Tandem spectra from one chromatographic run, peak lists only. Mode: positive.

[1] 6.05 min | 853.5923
853.5839 100
849.6233 15
813.0406 8
808.6489 10
740.9539 8
706.4036 8
494.8590 8
420.9120 7
117.0898 10
115.0268 8

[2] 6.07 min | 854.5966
854.5947 100
852.6922 12
831.8693 9
793.0746 11
790.0151 13
424.9138 14
289.9942 9
287.0168 10
230.9903 13
139.1118 9

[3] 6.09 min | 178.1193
121.0346 63
120.0544 51
119.0427 46
116.0000 63
91.0570 100

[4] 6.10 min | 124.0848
124.0872 100
115.9692 5
107.0619 6
84.9617 4
83.0596 6
79.0563 7

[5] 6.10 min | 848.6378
848.6374 100
831.5986 20
616.8340 16
562.7711 18
499.2942 19
437.2122 16
306.9283 19
287.8836 16
160.9525 21
117.0904 26

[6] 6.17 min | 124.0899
122.0081 100

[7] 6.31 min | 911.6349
911.6302 100
910.0855 7
907.7310 10
857.1171 7
655.2862 6
621.4254 6
568.8198 8
524.8608 6
358.7457 6
299.0060 6

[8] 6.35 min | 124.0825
124.0856 100
113.9631 3

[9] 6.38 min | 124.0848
124.0861 100
83.0574 4
81.0531 8

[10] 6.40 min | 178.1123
159.0037 47
146.9660 18
131.0736 20
119.0497 100
97.9884 26
91.0540 95

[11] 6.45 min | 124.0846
124.0858 100
83.0598 3

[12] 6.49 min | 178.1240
178.1212 100
119.0476 30
91.0531 12

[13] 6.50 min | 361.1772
361.1746 100
343.2505 4
327.2790 4
327.2566 5
326.9010 4
309.2715 5
282.9016 3
248.0664 4
171.8553 4
89.0660 6

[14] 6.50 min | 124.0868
124.0867 100
124.0390 9
123.0904 15

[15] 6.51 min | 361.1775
361.1772 100
341.2445 8
323.2395 14
321.1300 9
251.2238 12
242.8418 9
140.9612 10
134.0271 7
133.0326 14
98.1035 7

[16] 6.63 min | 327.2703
327.2747 100
310.3042 21
289.1359 9
282.2803 8
265.1777 7
210.1842 10
167.0687 7
95.0144 14
89.0703 8
77.0043 16

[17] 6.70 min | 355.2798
355.2794 100
332.3107 7
331.2981 37
314.2912 9
313.2874 18
295.2861 10
290.1885 6
247.1994 7
161.0961 6
131.0847 10

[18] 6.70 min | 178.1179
166.9885 48
119.0486 100
110.0707 42
91.0534 77
91.0226 48

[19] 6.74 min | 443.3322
443.3360 100
387.1143 6
253.9389 5
217.9850 5
209.9883 4
157.2064 4
155.0072 7
95.0806 7
79.0546 6
77.9980 7

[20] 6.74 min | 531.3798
531.3832 100
529.4112 6
527.3062 7
523.2612 10
511.4010 6
362.0288 6
322.9679 7
286.9247 11
244.8627 6
219.2141 7

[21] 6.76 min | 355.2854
352.8171 21
332.3038 42
331.3057 100
315.2172 22
314.2859 19
314.1802 19
145.0107 19
107.0539 30
95.0176 21
77.0073 33

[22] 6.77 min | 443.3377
425.3014 50
400.9991 72
399.3481 87
360.9251 50
314.9128 69
218.9598 100
168.0380 87
140.0735 75
80.9481 66

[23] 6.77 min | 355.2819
355.2801 100
332.3021 18
331.3067 29
313.2912 9
282.8593 6
175.1181 7
159.1192 8
149.0889 10
82.9469 8
77.0036 16

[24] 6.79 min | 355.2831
355.2805 100
333.3075 4
332.3159 5
331.3082 26
313.2917 8
255.1216 6
228.9786 4
161.9425 4
131.0893 6
107.0496 4

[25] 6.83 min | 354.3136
354.3138 59
332.3017 31
331.2982 100
313.2890 51
257.0054 30
181.1319 23
113.0778 50
111.1143 27
85.1025 33
77.0053 22

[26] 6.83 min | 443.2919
443.2955 100
440.2537 24
436.2672 27
399.2109 30
371.1726 26
305.2410 19
303.9816 32
299.1452 18
116.0009 19
99.0801 21

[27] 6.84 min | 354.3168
354.3141 90
349.3264 58
332.3038 100
331.2960 89
313.1854 47
296.2937 61
293.2508 63
265.2580 56
147.0870 90
76.9995 73

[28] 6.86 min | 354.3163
332.3021 39
331.2993 100
313.2908 37
299.0901 29
247.2077 25
147.0836 31
135.1028 24
125.1324 24
99.0616 25
75.0257 24

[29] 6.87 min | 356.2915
354.3134 61
354.2267 41
337.2542 29
332.3144 100
331.3023 97
313.2917 84
211.0481 36
203.1443 30
147.0841 33
133.0793 37

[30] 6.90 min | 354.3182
354.3190 47
332.3057 26
331.3032 100
315.3023 24
313.2939 23
285.2652 14
217.1191 14
181.9834 15
149.0931 15
81.0735 14

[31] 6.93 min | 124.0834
124.0858 100
99.9464 2

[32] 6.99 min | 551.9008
503.8296 42
497.2607 30
395.2613 30
355.0606 34
298.9911 43
274.1921 48
215.1503 34
207.0292 30
137.0549 40
117.0913 100

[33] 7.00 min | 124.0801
107.0590 100
83.0597 67

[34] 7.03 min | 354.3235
354.3193 54
332.3052 14
331.3043 100
313.2947 23
313.2645 10
295.2802 12
218.9335 10
131.0893 21
118.0776 9
97.0490 10

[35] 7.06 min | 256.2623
256.2606 100
240.1568 9
229.1059 6
222.8692 5
179.9910 4
167.0577 12
163.1128 6
116.0341 7

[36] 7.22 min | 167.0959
167.0962 46
160.9857 20
151.0006 19
148.0741 12
144.9780 13
127.0701 14
125.0903 40
124.0867 100
107.0606 19
83.0595 12

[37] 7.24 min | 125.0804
125.0788 100
84.0390 24
83.0612 26

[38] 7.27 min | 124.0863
124.0862 100
113.9660 2

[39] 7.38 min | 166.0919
151.0156 9
150.0663 9
149.0752 7
149.0250 6
125.0656 14
124.0875 100
121.0617 8
107.0578 8
95.8615 17

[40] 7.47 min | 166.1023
150.0727 19
148.0887 8
126.0900 9
126.0671 8
125.0844 8
124.0865 100
110.0472 7
85.0372 6
84.0400 6
83.0578 8

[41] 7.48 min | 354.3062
350.3100 11
332.3007 21
331.3047 100
313.2835 26
135.0604 10
127.0907 11
117.0722 22
111.1127 14
101.0404 11
79.0222 10

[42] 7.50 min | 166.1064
148.0849 6
125.0822 11
124.0868 100
124.0557 5
123.0567 5
85.0388 8

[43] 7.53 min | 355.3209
355.3242 24
349.3130 19
333.3044 11
332.2996 34
331.3022 100
314.2967 12
313.2910 36
310.3079 9
89.0430 11
77.0031 13

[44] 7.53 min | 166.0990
166.0963 96
149.0717 5
148.0865 10
148.0683 7
125.0871 15
124.0859 100
122.1030 8
120.0788 6
103.9982 5
84.0408 8

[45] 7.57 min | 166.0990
166.0981 100
150.0646 9
149.0220 6
139.0840 4
126.0610 7
125.0833 16
124.0864 96

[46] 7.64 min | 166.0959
166.0985 100
149.0927 4
148.0833 7
125.9611 7
125.0873 14
125.0698 6
124.0874 36
84.0443 7

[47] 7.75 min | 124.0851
124.0863 100
121.0578 1
106.0650 1
84.0443 1

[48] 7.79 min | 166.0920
166.0955 100
148.0907 6
142.9708 5
141.9819 8
124.0860 80
124.0557 6
107.0612 7
102.9451 5
85.0735 6
83.0618 5

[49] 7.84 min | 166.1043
149.0661 5
125.0879 27
124.0856 100
101.9410 5
85.0387 6
84.0429 6

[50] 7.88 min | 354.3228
354.3193 29
332.3015 23
331.3043 100
313.2850 10
295.2739 8
153.1303 7
149.0993 8
147.0818 21
141.1148 6
95.0159 11

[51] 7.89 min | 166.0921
150.0630 10
126.0656 11
125.0733 17
124.0858 100
107.0627 13
84.0413 14

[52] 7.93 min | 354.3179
354.3179 83
333.3048 11
331.3042 100
313.2960 21
149.0994 13
131.0861 16
117.0793 10
115.0611 10
95.0161 16
75.0240 17

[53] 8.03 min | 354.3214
354.3163 51
332.2982 19
331.3023 100
317.1827 9
313.2927 18
195.1255 9
135.0853 6
131.0885 6
113.0806 9
75.0262 9

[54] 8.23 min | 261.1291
261.1318 100
244.1208 9
241.8637 6
231.8808 8
217.1117 11
203.1152 7
176.0877 10
142.9674 6

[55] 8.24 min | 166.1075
150.0661 5
148.0865 10
125.0918 4
124.0862 100
82.0253 4

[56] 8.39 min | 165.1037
149.0771 9
148.0875 7
147.0949 9
125.0940 7
125.0744 8
124.0859 100
120.0529 7
107.0504 9

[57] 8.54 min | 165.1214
150.0675 6
149.0849 6
148.0881 27
137.0720 6
125.9156 8
125.0683 23
124.0855 100
123.0923 8
109.0787 6
83.0618 6

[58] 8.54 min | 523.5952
523.5961 100
521.3415 34
315.0977 35
309.2334 36
246.8326 36
239.1255 38
201.9590 52
190.9019 53
139.1494 34
115.0775 48

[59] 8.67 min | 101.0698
101.0708 100
100.0743 36
100.0388 4

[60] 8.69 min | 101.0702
101.0709 100
99.0604 7

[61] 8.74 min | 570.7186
570.7259 100
565.2045 11
553.4415 10
303.1859 12
246.2006 14
241.2683 9
224.1657 9
175.1339 9
151.0090 11
89.0571 9

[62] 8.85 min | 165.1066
165.1095 26
148.0865 12
125.0714 10
124.0869 100
124.0475 5
123.0828 5
122.0718 6
108.0636 5
107.0877 4
85.0522 7

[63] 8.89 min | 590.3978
590.4045 100
588.3915 14
587.5473 41
310.3102 30
309.3354 10
273.1791 12
255.1599 8
215.1362 11
185.8242 11
162.9109 8

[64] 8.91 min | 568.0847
566.5690 39
565.5662 100
565.3222 19
310.3080 55
299.3029 18
282.2781 66
281.2896 16
175.1309 43
146.1109 23
117.0904 39

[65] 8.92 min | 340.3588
340.3609 100
338.3439 14
284.8094 5
254.1191 5
253.0629 6
239.1468 5
179.1052 5
139.1103 5
114.0845 5
100.0737 5

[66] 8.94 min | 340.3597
340.3595 100
338.3484 13
312.2029 7
213.1275 8
188.0827 6
172.0590 7
170.1564 8
163.0701 8
160.9148 6
130.1185 8

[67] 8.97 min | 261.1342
245.0979 52
202.0988 76
191.1102 55
189.0987 100
187.1008 67
163.0972 74
148.0639 62
123.0665 52
90.9759 74
80.9470 55

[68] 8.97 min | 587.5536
587.5522 100
546.9639 12
389.2360 14
296.2444 15
204.1548 12
187.1245 12
186.1230 13
177.1194 11
155.1085 11
117.0895 23

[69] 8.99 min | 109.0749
109.0754 100
98.5106 10

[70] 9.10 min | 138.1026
138.1034 100
122.0695 6
111.0749 8

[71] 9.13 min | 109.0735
109.0758 100
95.0688 5
86.0057 8

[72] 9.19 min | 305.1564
305.1555 100
303.1918 5
303.1314 6
200.0929 5
192.1112 6
162.9072 5
140.0679 7
113.0553 5
101.0695 6
84.0557 6

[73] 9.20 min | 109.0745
109.0749 100
108.0797 15

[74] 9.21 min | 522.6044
522.5997 100
372.9092 6
355.1871 6
335.1542 7
270.3168 12
208.9144 11
193.0018 5
190.9015 19
188.9045 9
166.0946 7

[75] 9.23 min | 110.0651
93.0477 92
83.0576 100

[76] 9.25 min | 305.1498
303.1238 100
278.0857 81
277.0256 70
244.8514 93
242.9556 96
163.9054 96
143.0541 100
107.9664 74
90.9743 74
80.9476 100

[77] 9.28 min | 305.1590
305.1572 100
303.1504 7
303.1043 6
212.2350 10
203.1138 8
139.0912 6
127.0562 7
124.0863 6
91.0519 8
80.9461 18

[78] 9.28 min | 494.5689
494.5682 100
452.7376 6
428.9888 7
351.2178 6
211.0297 8
181.9485 5
177.0872 12
175.1460 12
91.0505 6
86.0969 10

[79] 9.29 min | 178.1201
178.1233 100
152.1000 9
137.0915 9
119.0474 17
109.0765 6
93.0445 7

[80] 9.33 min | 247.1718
206.1403 18
205.1112 6
189.1144 10
174.1237 6
165.1161 15
162.0436 5
148.0988 8
124.0868 100
107.9644 13
80.9452 5

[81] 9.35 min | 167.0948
167.0976 19
151.0088 6
126.0839 5
125.0921 10
125.0722 15
124.0862 100

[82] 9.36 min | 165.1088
148.0874 9
125.0708 13
124.0854 100
83.0616 10

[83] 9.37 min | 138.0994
138.1027 100
128.9491 7
121.0457 7
120.0809 8
110.0685 6
97.0864 10
96.0813 6

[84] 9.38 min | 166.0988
166.0974 100
150.0647 4
148.0868 7
125.0835 10
124.0853 60
84.0412 4

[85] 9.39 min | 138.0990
136.1650 74
122.0821 46
96.0785 49
96.0462 100

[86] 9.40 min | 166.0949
166.0969 100
149.0751 5
148.0864 4
125.0854 6
125.0727 4
124.0865 72
84.0405 3

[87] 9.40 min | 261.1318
261.1313 100
259.1010 4
244.1159 3
242.1430 4
219.1581 4
204.1365 4
179.0806 4
175.0923 4
150.0685 4
133.0634 4

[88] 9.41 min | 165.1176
148.0897 14
125.0819 11
124.0866 100
83.0575 8

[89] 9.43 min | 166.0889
148.0848 7
125.0868 10
124.0857 100
84.0430 5

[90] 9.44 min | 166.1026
151.0109 5
125.0715 10
124.0865 100
84.0394 4

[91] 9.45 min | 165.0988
149.0872 6
148.0868 21
138.1021 5
125.0832 10
125.0690 12
124.0872 100
108.0489 7
84.0425 21
83.0594 31

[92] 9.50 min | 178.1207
178.1228 100
162.1307 4
136.0843 5
135.0293 4
122.0799 5
119.0484 18
96.0702 4

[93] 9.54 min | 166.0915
148.0879 5
125.0707 5
124.0855 100
107.0592 4

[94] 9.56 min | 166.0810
149.0770 6
148.0877 14
125.0852 19
124.0868 100
84.0445 28
83.0585 8

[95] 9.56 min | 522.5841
520.5879 22
519.8416 24
284.9688 20
277.0303 22
244.1095 25
242.2945 26
220.9609 20
216.0999 24
190.9023 100
169.0202 32

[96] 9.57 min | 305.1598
303.1461 40
303.0917 25
258.0073 28
212.2372 66
196.8849 27
190.0204 100
170.0309 29
151.0111 25
138.9050 21
87.9755 26

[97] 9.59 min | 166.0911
148.0894 9
125.0700 12
124.0859 100

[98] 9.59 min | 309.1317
309.1336 100
307.1743 12
307.1618 10
280.1762 8
268.2944 8
263.1566 12
226.9492 9
201.0670 10
95.0851 8
82.9454 11

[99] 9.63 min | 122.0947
122.0940 100
106.0654 29
83.0559 28
82.0655 39

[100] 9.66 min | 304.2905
302.1766 36
288.1121 44
258.0040 49
246.0730 47
212.2356 51
190.0186 100
184.8905 35
177.0141 42
168.0412 38
113.0576 40

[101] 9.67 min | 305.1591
305.1556 100
265.1234 4
258.0042 4
212.2361 4
190.0182 8
168.0372 6
125.1262 5
91.0532 9
87.9746 4
80.9476 7

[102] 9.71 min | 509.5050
509.5081 100
299.3029 45
282.2763 80
271.2741 25
255.2495 14
254.2491 70
253.2625 16
216.9246 14
172.9799 15
80.9457 13

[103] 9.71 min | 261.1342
261.1302 100
233.0720 4
221.1313 3
218.0331 4
193.1087 6
176.0576 5
106.0641 4
90.9759 3

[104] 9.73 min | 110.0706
110.0718 100
83.0580 8

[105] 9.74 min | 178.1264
178.1235 100
161.0669 3
137.0894 5
123.0814 3
119.0486 10
91.0540 17

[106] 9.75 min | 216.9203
215.1271 12
200.0788 12
184.0697 12
175.0349 13
162.1043 12
134.0704 12
133.0761 13
120.0820 12
90.9783 26
80.9470 100

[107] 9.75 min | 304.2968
304.2999 100
233.0727 15
213.2431 18
212.2367 31
192.0814 16
190.0215 47
172.0037 17
142.9366 13
108.9981 26
91.0532 33

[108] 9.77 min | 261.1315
261.1289 100
216.0390 5
201.0840 5
190.1185 7
164.0749 4
126.0265 11
98.8972 6
91.9791 6
90.9756 11

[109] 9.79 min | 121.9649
121.9621 100
81.0402 18

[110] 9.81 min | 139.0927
122.0966 66
121.0741 68
112.0789 100
98.0616 61
97.0699 47
80.9457 74

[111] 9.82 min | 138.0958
120.0463 73
80.9473 100

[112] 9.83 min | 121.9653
121.9654 100
83.0609 11

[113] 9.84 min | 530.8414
363.1536 11
362.9250 12
315.9632 11
305.0745 9
298.9709 11
226.9496 100
190.9010 15
158.9623 16
118.9598 8
90.9754 9

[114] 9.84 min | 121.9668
122.0958 89
122.0708 93
121.9636 100
121.0843 26
121.0260 22

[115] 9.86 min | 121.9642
122.0942 100
122.0671 37
121.9662 86
121.0489 15

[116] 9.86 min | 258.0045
219.1404 8
190.9686 8
190.0221 11
175.0972 8
159.0910 9
148.0122 9
105.0034 9
104.0114 14
92.9792 9
90.9766 100

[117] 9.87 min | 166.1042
148.0882 11
125.0805 14
124.0865 100
83.0592 6

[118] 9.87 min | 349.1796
349.1848 100
347.1894 10
347.1357 6
280.9116 7
273.2381 8
233.0243 6
210.9766 9
151.1523 6

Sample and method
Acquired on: maXis
Study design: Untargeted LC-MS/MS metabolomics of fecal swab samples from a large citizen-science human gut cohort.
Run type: blank
Project: AmericanGut3K dataset
Repository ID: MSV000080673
